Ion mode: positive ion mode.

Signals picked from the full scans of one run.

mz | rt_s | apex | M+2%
326.879 | 1048 | 3.4e1 | -
726.687 | 1048 | 3.2e1 | -
785.718 | 1048 | 1.7e1 | -
583.882 | 1048 | 1.6e1 | -
294.940 | 1048 | 1.4e1 | -
512.514 | 1049 | 7.3e1 | -
669.610 | 1049 | 5.1e1 | -
482.468 | 1049 | 4.3e1 | -
681.690 | 1049 | 3.6e1 | -
493.446 | 1049 | 2.8e1 | -
457.340 | 1049 | 2.4e1 | -
393.305 | 1049 | 2.2e1 | -
1142.733 | 1049 | 1.9e1 | -
546.501 | 1049 | 6.6e1 | -
734.785 | 1049 | 5.0e1 | -
525.502 | 1049 | 4.6e1 | -
685.622 | 1049 | 3.9e1 | -
667.683 | 1049 | 3.7e1 | -
504.441 | 1049 | 3.3e1 | -
489.409 | 1049 | 2.2e1 | -
465.424 | 1049 | 1.6e1 | -
700.657 | 1050 | 7.2e1 | -
542.557 | 1050 | 4.3e1 | -
478.439 | 1050 | 3.4e1 | -
514.525 | 1050 | 3.4e1 | -
741.876 | 1050 | 2.9e1 | -
768.708 | 1050 | 2.9e1 | -
505.440 | 1050 | 2.8e1 | -
754.724 | 1050 | 2.7e1 | -
490.430 | 1050 | 2.4e1 | -
147.937 | 1050 | 2.2e1 | -
627.560 | 1050 | 6.5e1 | -
611.630 | 1050 | 5.5e1 | -
744.723 | 1050 | 4.5e1 | -
598.626 | 1050 | 4.4e1 | -
729.699 | 1050 | 3.7e1 | -
625.529 | 1050 | 3.3e1 | -
1006.742 | 1050 | 2.6e1 | -
575.513 | 1051 | 7.2e1 | -
586.523 | 1051 | 5.9e1 | -
740.707 | 1051 | 3.4e1 | -
341.261 | 1051 | 2.1e1 | -
945.813 | 1051 | 1.9e1 | -
826.822 | 1051 | 1.6e1 | -
551.529 | 1051 | 6.9e1 | -
643.579 | 1051 | 6.5e1 | -
558.489 | 1051 | 5.9e1 | -
587.524 | 1051 | 5.8e1 | -
583.597 | 1051 | 5.5e1 | -
712.658 | 1051 | 4.3e1 | -
468.443 | 1051 | 3.6e1 | -
870.772 | 1051 | 3.0e1 | -
503.427 | 1051 | 2.3e1 | -
462.404 | 1051 | 1.9e1 | -
641.582 | 1052 | 6.3e1 | -
573.504 | 1052 | 5.8e1 | -
355.280 | 1052 | 2.7e1 | -
755.684 | 1052 | 2.6e1 | -
197.978 | 1052 | 1.7e1 | -
716.689 | 1052 | 6.4e1 | -
718.715 | 1052 | 6.1e1 | -
671.616 | 1052 | 5.6e1 | -
494.467 | 1052 | 5.4e1 | -
572.512 | 1052 | 5.0e1 | -
730.705 | 1052 | 4.8e1 | -
525.520 | 1052 | 4.6e1 | -
612.643 | 1052 | 3.9e1 | -
478.432 | 1052 | 3.8e1 | -
480.448 | 1052 | 3.5e1 | -
762.766 | 1052 | 2.9e1 | -
754.719 | 1052 | 2.7e1 | -
170.094 | 1052 | 1.5e1 | -
584.600 | 1053 | 5.3e1 | -
509.479 | 1053 | 3.9e1 | -
686.448 | 1053 | 3.1e1 | -
675.644 | 1053 | 6.8e1 | -
600.539 | 1053 | 6.5e1 | -
583.585 | 1053 | 5.5e1 | -
558.496 | 1053 | 5.4e1 | -
720.707 | 1053 | 5.3e1 | -
525.509 | 1053 | 5.1e1 | -
523.488 | 1053 | 5.0e1 | -
694.497 | 1053 | 3.1e1 | -
513.413 | 1053 | 2.8e1 | -
763.498 | 1053 | 2.7e1 | -
553.542 | 1054 | 7.0e1 | -
563.519 | 1054 | 6.7e1 | -
700.655 | 1054 | 5.9e1 | -
498.496 | 1054 | 4.7e1 | -
533.476 | 1054 | 4.2e1 | -
741.864 | 1054 | 3.5e1 | -
585.499 | 1054 | 3.9e1 | -
663.474 | 1054 | 2.6e1 | -
583.481 | 1054 | 2.5e1 | -
1013.806 | 1054 | 2.0e1 | -
718.702 | 1055 | 6.2e1 | -
587.513 | 1055 | 5.1e1 | -
631.580 | 1055 | 6.9e1 | -
706.697 | 1055 | 6.3e1 | -
535.496 | 1055 | 4.5e1 | -
